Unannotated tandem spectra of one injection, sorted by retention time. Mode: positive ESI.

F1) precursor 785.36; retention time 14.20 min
strong (>30%): 309.58 173.54
medium (5-30%): 785.36 475.47 381.83 340.64 330.38 310.59 256.22 230.68 173.55 172.89 157.04 154.81 150.55 147.10 133.22 125.30 122.98 115.74 112.26 109.37 104.85 104.22 101.71 98.03 93.13 89.15

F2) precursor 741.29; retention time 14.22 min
strong (>30%): 309.59 173.54
medium (5-30%): 741.29 724.24 650.54 552.12 467.84 310.59 271.14 177.72 123.24 106.10 89.15
weak (<5%): 250.13

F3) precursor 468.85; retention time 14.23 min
strong (>30%): 283.46 133.22 89.15
medium (5-30%): 468.85 451.81 284.46 239.39 195.32 177.29 173.55 130.21
weak (<5%): 221.36 173.54 134.22

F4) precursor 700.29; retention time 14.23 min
strong (>30%): 700.29 173.55 105.11
medium (5-30%): 510.90 429.73 368.02 357.64 279.02 173.56 173.53 153.39 111.23 99.22 97.20 93.13 89.09 85.19 83.17
weak (<5%): 321.92 146.17 137.03 126.53 123.51 109.25 91.12

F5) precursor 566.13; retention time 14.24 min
strong (>30%): 566.13 327.66 310.62 309.63 299.60 282.56 281.57
medium (5-30%): 328.67 311.62 300.61 283.56 173.54
weak (<5%): 566.08

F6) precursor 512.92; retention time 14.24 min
strong (>30%): 327.53 133.22 89.15
medium (5-30%): 512.92 496.89 495.88 328.53 283.46 177.29 173.55
weak (<5%): 327.55 239.39 221.36 195.32 173.53 134.22 130.21 90.15 87.13

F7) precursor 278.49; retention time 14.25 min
strong (>30%): 278.49 219.27 166.25
medium (5-30%): 201.25 151.21
weak (<5%): 233.63 212.40 173.54 146.85 104.91 90.45 76.49 61.83 59.58

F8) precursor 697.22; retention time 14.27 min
strong (>30%): 309.59
medium (5-30%): 697.22 311.60 310.59 173.55 173.54 133.22 89.15
weak (<5%): 697.34 681.18 680.18 624.25 434.32 416.05 393.79 330.94 186.07 154.84 140.89 102.13 96.52

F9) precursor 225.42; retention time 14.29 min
strong (>30%): 185.17 141.14 140.13 118.10
medium (5-30%): 225.42 182.20 181.19 173.54 162.13 144.10 117.09 100.21
weak (<5%): 186.17 180.16 159.16 157.15 155.14 126.10 116.08 114.08 100.07 99.06 61.10

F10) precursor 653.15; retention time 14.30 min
strong (>30%): 309.59
medium (5-30%): 653.15 636.10 310.59 173.54 133.22 89.15
weak (<5%): 653.05 637.11 350.66 341.92 328.62 309.56 306.58 287.01 282.56 152.19 127.76 111.87 79.77

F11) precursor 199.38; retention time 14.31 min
strong (>30%): 74.17
medium (5-30%): 199.38 173.54 158.31 102.19 100.17 83.17 55.11
weak (<5%): 185.59 182.14 151.18 118.08 89.99 89.69 72.12 59.97 59.47 55.09

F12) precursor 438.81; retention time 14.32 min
strong (>30%): 239.39 133.22 89.15
medium (5-30%): 421.77 240.39 177.29 151.25 130.22
weak (<5%): 195.32 173.54

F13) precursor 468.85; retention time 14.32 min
strong (>30%): 283.46 133.22 89.15
medium (5-30%): 468.86 451.81 284.46 239.39 195.32 177.29 173.54
weak (<5%): 452.82 134.22 130.22 90.15 85.19 71.16

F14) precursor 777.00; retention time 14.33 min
strong (>30%): 371.47 359.38 355.42 299.36 285.29
medium (5-30%): 503.61 446.56 445.56 430.52 429.51 382.42 373.45 372.47 360.39 356.42 322.40 303.32 300.36 297.38 286.29 239.33 225.27 223.28 190.26 173.54 167.22 114.19 91.15

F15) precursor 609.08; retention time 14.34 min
strong (>30%): 309.59
medium (5-30%): 564.11 327.66 310.62 310.59 297.58 280.54 279.56 173.54 89.15
weak (<5%): 386.65 372.69 309.63 299.60 282.56 207.24 173.55 137.48 133.22 123.05 113.36 88.25

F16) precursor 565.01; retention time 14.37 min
strong (>30%): 327.66 310.62 309.63 309.59 282.56
medium (5-30%): 310.59 299.60 281.57 173.54
weak (<5%): 498.59 496.33 485.86 218.74 173.55

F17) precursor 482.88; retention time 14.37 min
strong (>30%): 283.46 133.22 89.15
medium (5-30%): 465.84 284.46 195.32 177.29 173.54 130.22
weak (<5%): 482.88 239.39 134.22 90.15

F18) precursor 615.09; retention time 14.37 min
strong (>30%): 615.09 415.67 133.22 89.15
medium (5-30%): 615.04 416.67 221.36 177.29 173.55 173.54 87.13
weak (<5%): 598.05 522.96 493.61 381.09 371.60 311.43 183.13 147.80 134.22 131.20 130.21 103.60 101.08 86.59

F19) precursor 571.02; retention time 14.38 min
strong (>30%): 371.60 177.29 133.22 89.15
medium (5-30%): 571.02 372.60 327.53 283.46 221.36 173.55 173.54 134.22 130.22 90.15
weak (<5%): 553.98 495.05 477.67 332.36 285.98 256.73 178.29 173.67 110.90 87.13

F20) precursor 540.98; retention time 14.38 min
strong (>30%): 327.53 133.22 89.15
medium (5-30%): 540.98 523.94 328.53 283.46 177.29 173.55 173.54 134.22
weak (<5%): 541.08 540.89 524.95 367.00 327.55 239.39 221.36 197.39 131.20 90.15 87.13

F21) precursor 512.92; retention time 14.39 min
strong (>30%): 327.53 133.22 89.15
medium (5-30%): 512.93 495.88 328.53 283.46 177.29
weak (<5%): 496.89 307.49 239.38 221.36 184.40 173.54 146.85 146.84 134.22 130.22 90.15 87.13 71.16

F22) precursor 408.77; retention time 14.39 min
strong (>30%): 195.32 89.15
medium (5-30%): 196.32 177.29 173.55 151.25 133.22
weak (<5%): 391.73 197.39 173.54 134.22 130.22 107.18 71.16

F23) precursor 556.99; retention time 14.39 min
strong (>30%): 371.60 133.22 89.15
medium (5-30%): 556.99 539.95 372.60 327.53 283.46 177.29 173.55 173.54 134.22 90.15 87.13
weak (<5%): 540.96 538.17 513.49 498.06 450.88 364.86 333.14 281.05 261.07 213.55 178.29 147.23 130.22 120.89

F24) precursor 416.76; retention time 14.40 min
strong (>30%): 360.65 304.53 287.49 210.39
medium (5-30%): 416.77 361.65 305.53 288.49 269.46 219.39 211.40 163.27 147.23 133.20 107.16
weak (<5%): 198.38 187.30 173.55

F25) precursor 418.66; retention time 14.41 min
strong (>30%): 401.61 201.31 129.18 111.15
medium (5-30%): 402.62 362.66 329.49 306.54 288.49 211.40 210.39 202.32 183.28 173.55 173.54 151.16 147.21 146.87 146.85 146.84 101.16 80.87 68.10

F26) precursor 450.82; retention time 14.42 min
strong (>30%): 283.54
medium (5-30%): 450.76 441.95 415.77 392.94 369.45 311.43 284.55 212.82 175.27 173.55 173.54 133.22 115.19 89.15 87.13 71.16
weak (<5%): 433.24 239.39 173.53 138.16 128.94 112.72 100.98 85.37 68.45

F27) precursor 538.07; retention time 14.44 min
strong (>30%): 538.07 299.60 282.56 281.57
medium (5-30%): 300.61 283.56
weak (<5%): 173.55

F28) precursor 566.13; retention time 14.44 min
strong (>30%): 566.13 327.66 310.62 309.63 299.60 282.56 281.57
medium (5-30%): 328.67 311.62 300.61 283.56 173.55
weak (<5%): 173.53

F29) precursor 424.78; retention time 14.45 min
strong (>30%): 239.39 133.22 89.15
medium (5-30%): 407.74 240.39 195.32 177.29 173.54 151.25 130.22
weak (<5%): 343.47 134.22 107.18 90.15 81.03 71.16

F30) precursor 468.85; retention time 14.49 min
strong (>30%): 283.46 133.22 89.15
medium (5-30%): 468.85 451.81 284.46 239.39 195.32 177.29 130.22
weak (<5%): 452.82 173.54 151.25 87.13

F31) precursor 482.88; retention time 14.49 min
strong (>30%): 283.46 133.22 89.15
medium (5-30%): 482.88 465.84 284.46 177.29 173.54 130.22
weak (<5%): 239.39 195.32 134.22 90.15

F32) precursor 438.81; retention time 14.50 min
strong (>30%): 239.39 133.22 89.15
medium (5-30%): 240.39 195.32 177.29
weak (<5%): 421.77 173.54 151.25 134.22 130.22

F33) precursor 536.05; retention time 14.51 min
strong (>30%): 536.05 490.29 297.58 280.54 279.56
medium (5-30%): 536.37 535.82 513.33 495.30 472.26 450.26 427.22 426.42 405.22 382.18 360.18 337.14 333.16 298.59 292.60 287.24 281.55 173.55 173.54 135.18 132.26 95.95 83.56

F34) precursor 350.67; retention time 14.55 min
strong (>30%): 151.25 89.15
medium (5-30%): 315.58 191.75 173.55 152.25 135.08 133.22 110.28 71.16
weak (<5%): 346.48 326.68 146.21 83.28 76.38 74.82 63.80 62.23

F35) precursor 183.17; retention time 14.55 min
strong (>30%): 142.12 119.09
medium (5-30%): 183.19 155.14 114.08 59.99
weak (<5%): 173.54 141.13 140.13 132.11 101.06 73.01

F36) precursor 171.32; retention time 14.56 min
strong (>30%): 171.32 89.16 72.12
medium (5-30%): 146.85 133.66 130.29 100.21 83.17 70.59 70.13 57.13 55.11
weak (<5%): 164.69 121.17 81.85 69.34

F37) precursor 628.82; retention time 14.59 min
strong (>30%): 371.47 356.42 355.42 299.36 285.29 223.28
medium (5-30%): 445.56 430.52 429.51 373.45 372.47 360.39 359.38 300.36 297.38 286.29 225.27 224.29 167.22 114.19 91.15
weak (<5%): 629.00 446.56 382.42 303.32 264.35 190.26 89.15

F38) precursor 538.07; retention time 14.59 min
strong (>30%): 538.07 299.60 282.56 281.57
medium (5-30%): 300.61 283.56
weak (<5%): 173.55

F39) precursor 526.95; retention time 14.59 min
strong (>30%): 327.53 133.22 89.15
medium (5-30%): 526.95 509.91 328.53 283.46 177.29
weak (<5%): 510.91 309.50 239.39 221.36 178.29 173.54 134.22 130.21 90.15 87.13

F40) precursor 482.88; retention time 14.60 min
strong (>30%): 283.46 133.22 89.15
medium (5-30%): 482.88 465.84 284.46 177.29
weak (<5%): 466.85 239.39 195.32 173.54 134.22 130.22

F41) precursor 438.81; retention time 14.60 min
strong (>30%): 239.39 133.22 89.15
medium (5-30%): 421.77 240.39 177.29
weak (<5%): 195.32 173.54 151.25

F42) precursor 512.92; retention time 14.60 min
strong (>30%): 327.53 133.22 89.15
medium (5-30%): 512.92 495.88 328.53 283.46 239.39 221.36 177.29 173.54 134.22 130.22
weak (<5%): 496.89 191.85 151.25 125.68 102.24 102.07 97.96 87.13 71.16

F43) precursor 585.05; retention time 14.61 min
strong (>30%): 371.60 133.22 89.15
medium (5-30%): 585.05 372.60 327.53 221.36 177.29 173.55 173.54 90.15 87.13
weak (<5%): 569.01 568.01 452.65 283.46 177.11 167.00 158.31 145.89 137.07 109.48 98.69

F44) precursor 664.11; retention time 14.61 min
strong (>30%): 664.11 607.99 551.88 495.76 439.64
medium (5-30%): 639.97 609.00 552.88 551.30 505.83 496.76 440.64 383.52 327.40 285.83 284.55 283.54 192.17 179.87 173.54 173.32 146.86 146.85 146.84 117.21 109.94 91.27 80.49

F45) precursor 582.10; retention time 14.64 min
strong (>30%): 538.07 536.05 299.60 282.56 281.57 280.54
medium (5-30%): 537.05 521.75 472.92 394.04 358.58 348.55 297.59 283.56 281.55 279.56 256.96 195.86 173.56 173.55 173.53 144.03 77.48
weak (<5%): 84.61 78.27

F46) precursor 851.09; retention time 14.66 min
strong (>30%): 371.47 359.38 356.42 355.42 299.36 285.29 173.54
medium (5-30%): 792.76 536.01 499.85 445.56 430.52 429.51 372.47 364.40 360.39 313.54 300.36 286.29 255.05 232.47 223.28 196.55 188.68 175.57 173.70 149.02 114.19

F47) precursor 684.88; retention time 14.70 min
strong (>30%): 684.88 430.52 429.51 360.39 359.38 355.42 339.61 239.33
medium (5-30%): 685.13 538.02 447.55 429.54 411.72 382.42 356.43 299.36 285.29 246.51 240.34 225.27 190.26 173.55 173.54 168.53 167.22 119.04 114.19 91.15

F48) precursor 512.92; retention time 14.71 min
strong (>30%): 327.53 133.22 89.15
medium (5-30%): 512.92 496.88 495.88 328.53 283.46 177.29 173.54
weak (<5%): 480.70 441.91 384.82 366.03 327.55 294.18 239.39 216.27 194.95 173.55 134.22 131.20 130.22 114.85 97.96 96.53 90.15 87.13

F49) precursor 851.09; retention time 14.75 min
strong (>30%): 371.47 359.38 356.42 355.42 299.36 285.29
medium (5-30%): 446.56 445.56 430.52 429.52 382.42 373.45 372.47 360.39 322.40 303.32 300.36 297.38 286.29 239.33 225.27 223.28 190.26 173.55 173.54 167.22 114.19 91.15

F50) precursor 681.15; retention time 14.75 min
strong (>30%): 665.12 664.11 607.99 551.88 495.76 173.55
medium (5-30%): 609.00 552.88 496.76 440.64 439.64 433.87 330.76 265.19 196.95 173.53 130.91
weak (<5%): 342.87 218.81 208.43 182.94 173.22 170.43 169.20 151.59 101.52 100.63 81.48

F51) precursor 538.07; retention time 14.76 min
strong (>30%): 538.07 299.60 282.56 281.57
medium (5-30%): 300.61 283.56

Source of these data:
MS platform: Orbitrap ID-X
Run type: pooled QC
Method: Orbitrap ID-X, positive mode, MS2
Study: DOM Interlab-LCMS 2021 - lab13
Tags: DOM, Interlab study
